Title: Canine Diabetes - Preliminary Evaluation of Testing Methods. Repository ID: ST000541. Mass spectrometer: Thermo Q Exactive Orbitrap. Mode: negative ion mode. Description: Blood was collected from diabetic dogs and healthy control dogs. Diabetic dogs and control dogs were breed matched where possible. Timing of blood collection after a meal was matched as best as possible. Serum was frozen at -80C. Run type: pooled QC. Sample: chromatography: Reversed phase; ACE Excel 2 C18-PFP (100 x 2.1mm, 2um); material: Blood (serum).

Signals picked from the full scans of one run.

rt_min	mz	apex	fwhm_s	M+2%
12.98	174.926	7.1e4	112	-
13.00	213.880	4.7e4	64	-
13.03	243.196	4.4e4	3	-
13.07	177.903	3.6e4	62	-
13.07	116.963	4.0e4	4	-
13.08	165.894	1.9e5	80	-
13.10	90.933	9.5e4	34	-
13.11	313.238	9.3e4	3	-
13.11	116.962	4.5e4	11	-
13.11	359.197	6.6e4	2	-
13.11	299.919	5.3e4	108	-
13.12	92.025	2.2e5	7	-
13.14	361.163	8.3e4	2	-
13.15	121.905	1.2e5	81	-
13.15	297.153	1.3e5	24	-
13.17	99.925	2.4e5	48	-
13.17	117.920	4.0e4	29	-
13.17	171.932	3.9e4	71	-
13.18	116.895	4.9e4	12	-
13.19	266.103	9.5e4	2	-
13.19	371.244	3.8e4	2	-
13.19	240.911	3.6e4	135	-
13.19	116.961	5.2e4	5	-
13.24	277.181	2.5e5	2	-
13.24	406.109	3.6e4	2	-
13.24	377.106	4.8e4	2	-
13.25	112.999	1.4e5	20	-
13.27	246.886	6.5e4	83	-
13.27	239.068	5.7e4	2	-
13.27	347.199	3.6e4	3	-
13.27	313.238	1.0e5	3	-
13.28	271.228	7.7e4	2	-
13.29	138.067	3.9e4	16	-
13.29	205.966	5.1e4	3	-
13.32	117.060	3.6e4	2	-
13.34	271.064	8.3e4	2	-
13.34	187.942	1.0e5	167	-
13.34	300.067	8.5e4	3	-
13.34	290.038	5.1e4	3	38
13.36	96.969	1.4e5	7	-
13.37	792.579	3.6e4	3	-
13.38	271.228	4.2e4	2	-
13.40	116.964	5.3e4	9	-
13.42	299.223	5.2e4	2	-
13.43	88.988	4.8e4	7	-
13.45	112.999	1.4e5	9	-
13.47	96.969	1.3e5	1	-
13.48	89.024	7.8e4	44	-
13.51	90.933	1.0e5	31	-
13.52	116.962	7.4e4	18	-
13.52	96.969	1.3e5	51	-
13.53	92.007	2.3e5	9	-
13.54	260.916	1.8e5	301	-
13.54	345.132	1.0e5	2	-
13.55	309.174	1.2e5	9	-
13.56	269.131	1.4e5	49	-
13.56	130.936	4.8e4	92	-
13.56	117.060	3.7e4	5	-
13.57	118.923	5.3e4	4	-
13.57	112.999	1.3e5	5	-
13.59	90.980	3.7e4	6	-
13.59	189.931	2.0e5	207	-
13.60	99.925	2.6e5	20	-
13.60	116.895	8.2e4	6	-
13.62	229.009	4.1e4	2	-
13.62	271.228	3.6e4	3	-
13.63	91.026	3.7e4	31	-
13.64	116.962	8.8e4	3	-
13.64	116.795	3.8e4	3	-
13.64	140.047	3.5e4	4	-
13.65	90.980	3.5e4	16	-
13.65	509.124	8.4e4	121	-
13.67	259.036	4.7e4	3	-
13.68	112.999	1.2e5	5	-
13.68	92.025	2.6e5	39	-
13.69	353.200	7.0e4	8	-
13.69	313.238	7.2e4	3	-
13.69	256.098	6.8e4	2	-
13.70	117.061	3.9e4	3	-
13.72	161.047	3.6e4	8	-
13.75	397.226	3.6e4	8	-
13.77	271.228	4.0e4	3	-
13.77	92.007	2.3e5	201	-
13.78	137.898	4.9e4	101	-
13.78	222.077	6.1e4	2	-
13.80	193.933	3.5e4	99	-
13.80	112.999	1.3e5	4	-
13.81	195.906	3.5e4	29	-
13.82	90.009	4.3e4	1	-
13.82	116.795	5.0e4	1	-
13.83	117.060	5.1e4	2	-
13.84	140.887	3.6e4	9	-
13.85	747.566	1.5e5	118	-
13.86	116.963	9.4e4	4	-
13.86	145.942	1.3e5	180	-
13.86	116.895	9.7e4	16	-
13.86	147.927	7.9e4	138	-
13.87	98.939	1.6e5	44	-
13.88	112.999	1.1e5	4	-
13.88	150.916	6.7e4	258	-
13.88	90.933	1.0e5	193	-
13.90	313.238	5.1e4	3	-
13.90	166.040	5.0e4	3	-
13.90	433.103	3.8e4	3	-
13.90	167.037	4.0e4	2	-
13.91	128.929	4.5e4	63	-
13.91	297.243	4.2e4	3	-
13.91	116.795	4.6e4	1	-
13.92	117.060	5.2e4	3	-
13.92	243.196	4.0e4	2	-
13.92	340.859	4.5e4	11	-
13.93	233.155	5.2e4	2	-
13.93	362.875	8.3e4	137	-
13.94	112.999	1.1e5	2	-
13.95	90.009	3.9e4	1	-
13.96	205.937	3.9e4	2	-
13.96	104.025	5.4e4	2	-
13.96	82.029	4.5e4	5	-
13.96	271.228	4.2e4	2	-
13.96	194.974	4.1e4	1	-
13.96	90.009	3.8e4	1	-
13.96	177.078	3.7e4	7	-
13.99	257.131	3.8e4	3	-
14.01	291.160	6.5e4	5	-
14.01	792.581	5.3e4	11	-
14.04	90.980	3.6e4	11	-
14.07	748.569	6.7e4	97	-
14.09	257.858	5.3e4	58	-
14.11	158.941	5.2e4	72	-
14.12	247.170	5.7e4	2	-
14.12	232.932	5.4e4	129	-
14.12	120.020	4.5e4	8	-
14.12	189.078	3.7e4	1	-
14.13	116.795	5.3e4	1	-
14.13	299.259	1.1e5	2	-
14.14	116.798	4.2e4	2	-
14.14	820.559	3.9e4	20	-
14.15	144.057	3.7e4	4	-
14.15	361.205	1.5e5	2	-
14.15	538.127	8.3e4	124	-
14.16	120.996	8.8e4	3	-
14.16	212.911	1.2e5	168	-
14.17	102.933	1.8e5	140	-
14.17	116.795	5.9e4	4	-
14.17	91.030	9.7e4	65	-
14.17	117.060	6.7e4	2	-
14.18	116.962	1.1e5	6	-
14.18	116.797	5.2e4	2	-
14.18	833.606	4.4e4	51	-
14.19	199.851	1.1e5	163	-
14.19	271.228	8.1e4	2	-
14.19	898.578	5.1e4	88	-
14.20	116.894	1.2e5	2	-
14.20	291.160	4.3e4	7	-
14.20	818.540	4.3e4	15	-
14.20	90.009	3.9e4	1	-
14.20	117.062	3.6e4	4	-
14.21	98.939	2.0e5	21	-
14.21	851.564	3.6e4	5	-
14.21	175.062	7.7e4	3	-
14.21	159.067	7.3e4	3	-
14.21	186.078	7.1e4	4	-
14.21	177.078	4.9e4	3	-
14.21	202.073	4.2e4	2	-
14.21	162.067	4.0e4	4	-
14.21	187.062	3.9e4	1	-
14.21	166.062	3.9e4	2	-
14.21	144.057	3.7e4	1	-
14.21	135.031	3.5e4	6	-
14.21	870.547	5.7e4	113	-
14.24	921.567	5.0e4	73	-
14.25	300.262	5.1e4	3	-
14.26	299.259	2.5e5	2	-
14.26	326.187	4.9e4	20	-
14.27	172.063	5.4e4	4	-
14.27	82.029	4.6e4	3	-
14.27	116.798	4.1e4	3	-
14.27	239.059	3.8e4	8	-
14.27	121.041	3.7e4	3	-
14.27	135.031	3.6e4	3	-
14.27	189.078	3.5e4	2	-
14.28	80.025	3.9e4	2	-
14.28	134.072	4.3e4	4	-
14.28	90.009	4.3e4	3	-
14.29	116.896	1.1e5	4	-
14.30	896.562	5.9e4	94	-
14.30	792.582	4.9e4	10	-
14.31	293.179	1.5e5	11	-
14.32	773.582	6.9e4	62	-
14.32	135.903	3.8e4	5	-
14.33	90.009	4.8e4	2	-
14.34	116.962	1.2e5	14	-
14.35	299.259	2.2e5	2	-
14.36	325.184	2.5e5	30	-
14.36	117.060	7.0e4	2	-
14.37	116.897	1.0e5	3	-
14.38	116.795	5.8e4	5	-
14.39	510.127	4.0e4	46	-
14.39	112.999	1.2e5	15	-
14.41	290.853	5.6e4	111	-
14.42	875.492	6.0e4	22	-
14.43	874.489	7.9e4	99	-
14.44	812.582	6.7e4	86	-
14.44	91.030	9.5e4	11	-
14.45	116.962	1.3e5	6	-
14.45	367.246	3.8e4	2	-
14.46	184.063	3.7e4	1	-
14.46	818.538	4.3e4	13	-
14.47	116.895	1.3e5	8	-
14.47	116.795	4.9e4	2	-
14.47	117.060	4.9e4	2	-
14.48	140.047	5.2e4	9	-
14.48	202.073	4.3e4	2	-
14.48	90.009	4.2e4	1	-
14.48	121.041	4.0e4	2	-
14.48	144.057	3.9e4	2	-
14.48	190.073	3.6e4	2	-
14.48	169.052	3.5e4	1	-
14.48	116.797	4.0e4	2	-
14.51	288.941	4.4e4	2	-
14.51	286.944	3.8e4	2	-
14.54	818.539	5.0e4	2	-
14.54	112.999	1.1e5	42	-
14.55	116.962	1.3e5	5	-
14.55	116.795	5.6e4	4	-
14.55	98.939	1.9e5	36	-
14.57	117.060	5.6e4	4	-
14.57	194.974	4.0e4	1	-
14.58	367.246	3.8e4	2	-
14.58	97.040	3.7e4	5	-
14.59	295.228	3.6e4	3	-
14.60	162.067	4.6e4	1	-
14.60	184.063	3.7e4	3	-
14.60	806.582	3.7e4	7	-
14.60	90.009	6.3e4	2	-
14.60	121.041	4.0e4	3	-
14.60	116.895	1.3e5	4	-
14.63	897.567	3.5e4	10	-
14.64	337.205	3.8e4	3	-
14.65	95.025	5.4e4	12	-
14.66	832.601	1.3e5	112	-
14.66	792.584	4.7e4	12	-
14.66	816.529	4.6e4	27	-
14.66	895.551	3.5e4	24	-
14.67	116.962	1.4e5	9	-
14.69	90.009	6.0e4	3	-
14.69	82.029	5.4e4	11	-
14.69	80.025	5.2e4	5	-
14.70	136.051	2.3e5	5	-
14.70	117.020	1.2e5	1	-
14.70	91.030	1.0e5	7	-
14.70	134.072	7.0e4	4	-
14.70	147.067	6.5e4	4	-
14.70	172.063	6.3e4	5	-
14.70	119.025	5.4e4	5	-
14.70	792.582	4.6e4	5	-
14.70	177.078	4.5e4	2	-
14.70	124.028	4.4e4	1	-
14.70	121.041	4.2e4	4	-
14.71	104.025	8.1e4	3	-
14.71	175.062	6.9e4	5	-
14.71	186.078	6.5e4	5	-
14.71	198.078	3.7e4	4	-
14.71	214.073	3.6e4	1	-
14.71	894.547	6.4e4	96	-
14.71	876.499	3.7e4	6	-
14.72	299.259	1.2e5	3	-
14.75	116.795	6.4e4	6	-
14.75	848.544	6.4e4	97	-
14.76	116.962	1.2e5	3	-
14.76	117.060	7.6e4	3	-
14.76	90.009	3.6e4	1	-
14.76	102.933	1.7e5	55	-
14.76	116.799	5.2e4	1	-
14.79	177.078	5.2e4	6	-
14.79	135.031	4.4e4	1	-
14.79	816.524	4.2e4	4	-
14.80	805.578	1.1e5	109	-
14.80	920.563	8.5e4	114	-
14.80	117.062	4.6e4	1	-
14.81	269.212	3.6e4	3	-
14.81	165.041	1.7e5	3	-
14.82	223.028	8.0e4	3	-
14.82	241.056	7.8e4	3	-
14.82	742.539	3.8e4	13	-
14.82	285.065	3.6e4	3	-
14.82	240.059	1.3e5	3	-
14.82	507.122	6.3e4	3	-
14.83	924.506	1.5e5	96	-
14.83	190.073	4.2e4	4	-
14.84	117.061	8.6e4	2	-
14.84	899.494	7.8e4	78	-
14.84	345.186	7.3e4	2	-
14.84	90.009	5.9e4	3	-
14.84	311.201	3.9e4	2	-
14.84	116.798	4.9e4	2	-
14.85	792.582	4.6e4	13	-
14.86	116.962	1.4e5	9	-
14.86	339.199	9.5e4	18	-
14.88	299.259	4.7e4	3	-
14.89	843.551	4.0e4	22	-
14.89	184.063	6.2e4	2	-
14.90	900.504	1.0e5	100	-
14.90	903.523	6.1e4	37	-
14.90	539.129	3.5e4	1	-
14.91	107.025	1.7e5	2	-
14.91	90.009	1.2e5	1	-
14.91	104.025	1.2e5	2	-
14.91	159.067	1.2e5	2	-
14.91	147.067	1.1e5	4	-
14.91	117.060	7.9e4	2	-
14.91	95.025	7.5e4	3	-
14.91	198.078	6.2e4	2	-
14.91	142.041	5.8e4	5	-
14.91	82.029	5.7e4	3	-
14.91	189.078	5.4e4	2	-
14.91	113.035	5.2e4	3	-
14.91	187.062	4.8e4	1	-
14.91	177.078	4.8e4	3	-
14.91	121.041	4.7e4	4	-
14.91	155.036	4.5e4	1	-
14.91	97.041	4.5e4	6	-
14.91	150.031	4.3e4	2	-
14.91	108.057	4.1e4	2	-
14.91	182.047	3.9e4	2	-
14.91	188.057	3.9e4	5	-
14.91	98.035	3.8e4	1	-
14.91	161.083	3.7e4	2	-
14.91	156.057	3.7e4	2	-
14.91	213.089	3.7e4	2	-
14.91	135.068	3.6e4	2	-
14.91	110.044	3.6e4	3	-
14.91	146.072	3.5e4	2	-
14.91	161.047	6.1e4	7	-
14.92	116.798	5.6e4	1	-
14.92	124.028	4.1e4	2	-
14.92	132.057	2.2e5	4	-
14.92	148.052	1.6e5	4	-
14.92	118.041	1.5e5	7	-
14.92	150.067	8.3e4	4	-
14.92	158.047	5.7e4	7	-
14.92	144.056	5.6e4	2	-
14.92	164.046	5.2e4	12	-
14.92	162.067	4.9e4	2	-
14.92	194.974	4.7e4	2	-
14.93	898.491	1.2e5	84	-
14.94	98.939	1.7e5	7	-
14.94	155.866	1.0e5	199	-
14.95	842.543	6.7e4	92	-
14.95	901.508	5.7e4	87	-
14.95	116.895	1.4e5	7	-
14.96	153.868	1.5e5	206	-
14.96	249.149	6.7e4	2	-
14.96	297.243	5.9e4	3	-
14.98	162.067	7.3e4	4	-
14.98	155.036	6.3e4	4	-
14.98	135.031	4.9e4	6	-
14.98	141.021	4.7e4	1	-
14.98	161.083	4.1e4	6	-
14.98	146.055	3.9e4	2	-
14.98	80.025	4.4e4	4	-
14.98	110.044	3.5e4	2	-
14.98	117.060	9.7e4	2	-
14.99	116.798	6.2e4	2	-
14.99	195.811	4.2e4	9	-
14.99	197.808	5.9e4	10	-
15.00	225.089	3.9e4	3	-
15.00	316.779	4.4e4	20	-
15.02	146.036	4.4e4	4	-
15.02	210.078	4.2e4	2	-
15.02	147.067	9.3e4	6	-
15.02	198.078	6.1e4	4	-
15.02	144.057	6.0e4	2	-
15.02	187.062	5.2e4	4	-
15.02	194.974	5.2e4	4	-
15.02	177.078	5.2e4	6	-
15.02	133.041	4.2e4	3	-
15.02	169.052	4.1e4	3	-
15.02	173.047	4.1e4	2	-
15.02	196.063	3.9e4	3	-
15.02	160.052	3.8e4	2	-
15.02	874.561	2.0e5	36	-
15.02	159.067	1.4e5	4	-
15.02	186.078	1.0e5	5	-
15.02	90.009	1.0e5	1	-
15.02	184.063	6.7e4	2	-
15.02	161.047	6.2e4	5	-
15.02	140.047	6.1e4	6	-
15.02	202.073	5.2e4	4	-
15.02	189.078	5.0e4	2	-
15.02	160.063	4.9e4	4	-
15.02	127.051	4.5e4	16	-
15.02	146.072	4.2e4	2	-
15.02	188.058	4.1e4	6	-
15.02	156.057	4.0e4	3	-
15.02	213.089	3.6e4	3	-
15.02	108.039	3.6e4	2	-
15.03	119.924	4.1e4	2	-
15.03	841.580	3.5e4	3	-
15.04	876.572	5.0e4	34	-
